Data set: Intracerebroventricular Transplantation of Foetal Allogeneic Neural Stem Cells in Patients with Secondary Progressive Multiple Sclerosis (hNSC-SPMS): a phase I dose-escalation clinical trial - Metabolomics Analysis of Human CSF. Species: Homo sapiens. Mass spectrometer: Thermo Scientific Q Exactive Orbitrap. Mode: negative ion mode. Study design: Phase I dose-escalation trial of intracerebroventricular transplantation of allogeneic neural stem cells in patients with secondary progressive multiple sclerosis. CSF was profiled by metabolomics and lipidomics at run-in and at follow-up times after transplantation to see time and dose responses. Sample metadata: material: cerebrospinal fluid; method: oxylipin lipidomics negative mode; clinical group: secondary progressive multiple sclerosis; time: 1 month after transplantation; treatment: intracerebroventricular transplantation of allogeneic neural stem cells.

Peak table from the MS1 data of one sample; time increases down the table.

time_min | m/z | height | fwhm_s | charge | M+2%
1.15 | 158.892 | 4.4e4 | 147 | - | -
1.15 | 244.998 | 3.6e4 | 4 | - | -
1.15 | 217.952 | 2.5e4 | 3 | - | -
1.15 | 200.094 | 2.3e4 | 11 | - | -
1.15 | 283.265 | 2.3e4 | 3 | - | -
1.16 | 125.071 | 2.1e5 | 67 | - | -
1.16 | 227.093 | 2.6e4 | 14 | - | -
1.16 | 148.918 | 2.4e4 | 8 | - | -
1.16 | 195.088 | 2.2e4 | 3 | - | -
1.16 | 117.045 | 2.2e4 | 7 | - | -
1.17 | 212.002 | 1.3e5 | 7 | - | -
1.17 | 122.024 | 2.4e4 | 4 | - | -
1.17 | 160.892 | 7.0e4 | 149 | - | -
1.17 | 164.956 | 5.4e4 | 69 | - | -
1.17 | 183.067 | 2.5e4 | 11 | - | -
1.17 | 298.047 | 2.3e4 | 4 | - | -
1.17 | 129.045 | 2.2e4 | 3 | - | -
1.18 | 152.071 | 2.8e4 | 91 | - | -
1.18 | 122.071 | 2.3e4 | 8 | - | -
1.19 | 170.082 | 2.3e5 | 5 | - | -
1.19 | 238.070 | 3.4e4 | 4 | - | -
1.19 | 172.829 | 2.4e4 | 5 | - | -
1.19 | 241.119 | 4.7e4 | 57 | - | -
1.19 | 232.120 | 2.7e4 | 14 | - | -
1.19 | 729.179 | 2.6e4 | 28 | - | -
1.20 | 234.125 | 3.6e4 | 65 | - | -
1.20 | 189.011 | 2.6e4 | 5 | - | -
1.20 | 256.121 | 2.4e4 | 6 | - | -
1.21 | 227.004 | 2.4e4 | 2 | - | -
1.21 | 181.061 | 2.2e4 | 7 | - | -
1.21 | 225.008 | 2.5e5 | 8 | - | -
1.21 | 373.995 | 4.2e4 | 10 | - | -
1.21 | 297.901 | 3.4e4 | 22 | - | -
1.21 | 138.906 | 2.5e4 | 21 | - | -
1.21 | 291.989 | 2.4e4 | 2 | - | -
1.21 | 205.098 | 2.2e4 | 12 | - | -
1.22 | 197.043 | 1.2e5 | 11 | - | -
1.22 | 187.014 | 7.6e4 | 11 | - | -
1.22 | 224.032 | 4.3e4 | 35 | - | -
1.22 | 226.007 | 3.3e4 | 6 | - | -
1.22 | 125.899 | 3.1e4 | 47 | - | -
1.22 | 255.087 | 2.9e4 | 8 | - | -
1.22 | 189.113 | 2.5e4 | 6 | - | -
1.22 | 210.950 | 2.4e4 | 12 | - | -
1.23 | 241.069 | 7.1e4 | 10 | - | -
1.23 | 197.093 | 5.5e4 | 70 | - | -
1.23 | 241.109 | 2.5e4 | 6 | - | -
1.23 | 149.035 | 2.2e4 | 15 | - | -
1.23 | 259.014 | 4.0e4 | 10 | - | -
1.23 | 274.986 | 3.9e4 | 11 | - | -
1.23 | 199.108 | 2.2e4 | 3 | - | -
1.24 | 178.050 | 6.3e4 | 8 | - | -
1.25 | 132.922 | 6.1e4 | 78 | - | -
1.25 | 583.139 | 2.8e4 | 20 | - | -
1.25 | 223.918 | 2.5e4 | 17 | - | -
1.25 | 227.905 | 2.2e4 | 12 | - | -
1.26 | 172.954 | 2.4e4 | 13 | - | -
1.27 | 183.113 | 5.3e4 | 71 | - | -
1.27 | 206.972 | 4.8e4 | 69 | - | -
1.27 | 217.866 | 2.6e4 | 14 | - | -
1.27 | 156.998 | 2.3e4 | 24 | - | -
1.27 | 141.030 | 2.2e4 | 8 | - | -
1.28 | 406.865 | 2.3e4 | 6 | - | -
1.29 | 163.846 | 3.2e4 | 16 | - | -
1.29 | 184.097 | 3.0e4 | 53 | - | -
1.29 | 283.265 | 2.3e4 | 14 | - | -
1.30 | 161.849 | 2.7e4 | 13 | - | -
1.31 | 131.070 | 1.7e5 | 12 | - | -
1.31 | 240.064 | 3.1e4 | 24 | - | -
1.31 | 199.058 | 2.5e4 | 2 | - | -
1.31 | 227.913 | 2.4e4 | 11 | - | -
1.32 | 303.989 | 8.1e4 | 37 | - | -
1.32 | 196.885 | 2.7e4 | 62 | - | -
1.33 | 186.113 | 2.2e5 | 6 | - | -
1.33 | 124.039 | 6.2e4 | 66 | - | -
1.33 | 236.141 | 4.4e4 | 68 | - | -
1.33 | 271.228 | 2.3e4 | 10 | - | -
1.34 | 159.893 | 6.6e4 | 150 | - | -
1.34 | 179.071 | 2.2e4 | 14 | - | -
1.34 | 434.860 | 2.2e4 | 11 | - | -
1.35 | 197.902 | 4.8e4 | 65 | - | -
1.35 | 218.947 | 2.4e4 | 13 | - | -
1.35 | 163.941 | 2.3e4 | 6 | - | -
1.35 | 194.924 | 2.2e4 | 4 | - | -
1.35 | 159.878 | 2.2e4 | 11 | - | -
1.35 | 114.935 | 5.3e4 | 62 | - | -
1.35 | 193.098 | 3.9e4 | 68 | - | -
1.35 | 210.125 | 3.3e4 | 60 | - | -
1.35 | 189.008 | 2.7e4 | 16 | - | -
1.35 | 180.114 | 2.2e4 | 10 | - | -
1.36 | 190.928 | 2.5e5 | 143 | - | -
1.36 | 181.897 | 5.0e4 | 67 | - | -
1.36 | 248.141 | 3.2e4 | 68 | - | -
1.36 | 326.904 | 2.7e4 | 21 | - | -
1.36 | 298.047 | 2.2e4 | 20 | - | -
1.37 | 146.922 | 7.1e4 | 26 | - | -
1.37 | 233.947 | 7.0e4 | 71 | - | -
1.37 | 215.868 | 3.2e4 | 14 | - | -
1.37 | 175.087 | 2.5e4 | 6 | - | -
1.37 | 275.152 | 2.4e4 | 15 | - | -
